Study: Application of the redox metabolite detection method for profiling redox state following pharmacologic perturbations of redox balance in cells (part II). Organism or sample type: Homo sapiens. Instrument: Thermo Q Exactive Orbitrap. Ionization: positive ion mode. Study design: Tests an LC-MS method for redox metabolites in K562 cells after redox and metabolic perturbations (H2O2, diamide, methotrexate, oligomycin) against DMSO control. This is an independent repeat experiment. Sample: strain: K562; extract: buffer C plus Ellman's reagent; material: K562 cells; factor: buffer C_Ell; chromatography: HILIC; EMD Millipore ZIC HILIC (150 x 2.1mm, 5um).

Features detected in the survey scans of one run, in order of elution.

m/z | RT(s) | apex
284.196 | 504 | 6.7e5
286.139 | 504 | 6.6e5
241.129 | 504 | 5.2e5
702.948 | 504 | 3.2e5
383.399 | 504 | 2.9e5
474.256 | 504 | 2.6e5
252.144 | 504 | 2.2e5
256.139 | 504 | 2.1e5
210.089 | 504 | 1.6e5
221.042 | 504 | 1.4e5
428.275 | 504 | 1.1e5
246.001 | 504 | 1.0e5
358.233 | 504 | 1.0e5
674.949 | 504 | 9.7e4
378.943 | 504 | 9.3e4
98.984 | 504 | 9.1e4
758.567 | 504 | 8.3e4
308.121 | 505 | 1.2e5
253.103 | 506 | 1.0e6
187.108 | 506 | 8.6e5
192.086 | 506 | 3.5e5
626.239 | 506 | 2.0e5
349.099 | 506 | 1.9e5
161.096 | 506 | 1.9e5
397.978 | 506 | 1.9e5
521.013 | 506 | 1.6e5
260.171 | 506 | 1.4e5
234.185 | 506 | 1.3e5
248.113 | 506 | 1.1e5
220.133 | 506 | 1.0e5
565.998 | 506 | 7.5e4
362.968 | 508 | 8.9e5
129.055 | 508 | 8.8e5
146.081 | 508 | 8.5e5
231.097 | 508 | 7.1e5
238.092 | 508 | 7.1e5
233.063 | 508 | 6.5e5
255.118 | 508 | 5.9e5
147.065 | 508 | 5.9e5
563.111 | 508 | 5.2e5
210.097 | 508 | 5.0e5
192.065 | 508 | 4.9e5
351.158 | 508 | 4.5e5
159.051 | 508 | 4.0e5
299.135 | 508 | 3.8e5
111.044 | 508 | 3.4e5
286.149 | 508 | 3.3e5
226.180 | 508 | 3.1e5
200.113 | 508 | 2.8e5
202.035 | 508 | 2.6e5
346.124 | 508 | 2.1e5
164.092 | 508 | 1.9e5
181.033 | 508 | 1.9e5
228.108 | 508 | 1.9e5
330.058 | 508 | 1.8e5
244.190 | 508 | 1.5e5
173.056 | 508 | 1.5e5
382.000 | 508 | 1.1e5
156.029 | 510 | 8.7e5
191.102 | 510 | 8.5e5
209.077 | 510 | 8.1e5
74.060 | 510 | 6.3e5
147.029 | 510 | 6.2e5
219.097 | 510 | 6.0e5
144.029 | 510 | 5.6e5
337.160 | 510 | 5.1e5
442.059 | 510 | 4.7e5
257.066 | 510 | 4.3e5
223.081 | 510 | 4.2e5
111.008 | 510 | 3.9e5
212.084 | 510 | 3.6e5
513.125 | 510 | 3.6e5
707.074 | 510 | 3.4e5
167.034 | 510 | 3.4e5
302.070 | 510 | 3.1e5
181.037 | 510 | 3.0e5
215.016 | 510 | 2.9e5
99.044 | 510 | 2.8e5
191.066 | 510 | 2.8e5
389.055 | 510 | 2.6e5
162.040 | 510 | 2.4e5
128.034 | 510 | 2.3e5
157.013 | 510 | 1.9e5
126.055 | 510 | 1.7e5
128.070 | 510 | 1.5e5
87.044 | 510 | 1.4e5
174.076 | 510 | 1.4e5
234.108 | 510 | 1.3e5
166.071 | 510 | 1.3e5
762.590 | 510 | 1.3e5
405.107 | 510 | 1.0e5
205.047 | 510 | 8.2e4
130.050 | 513 | 1.0e6
285.046 | 513 | 9.3e5
230.095 | 513 | 8.8e5
177.043 | 513 | 8.5e5
342.044 | 513 | 8.5e5
179.040 | 513 | 8.4e5
109.028 | 513 | 8.1e5
499.056 | 513 | 7.1e5
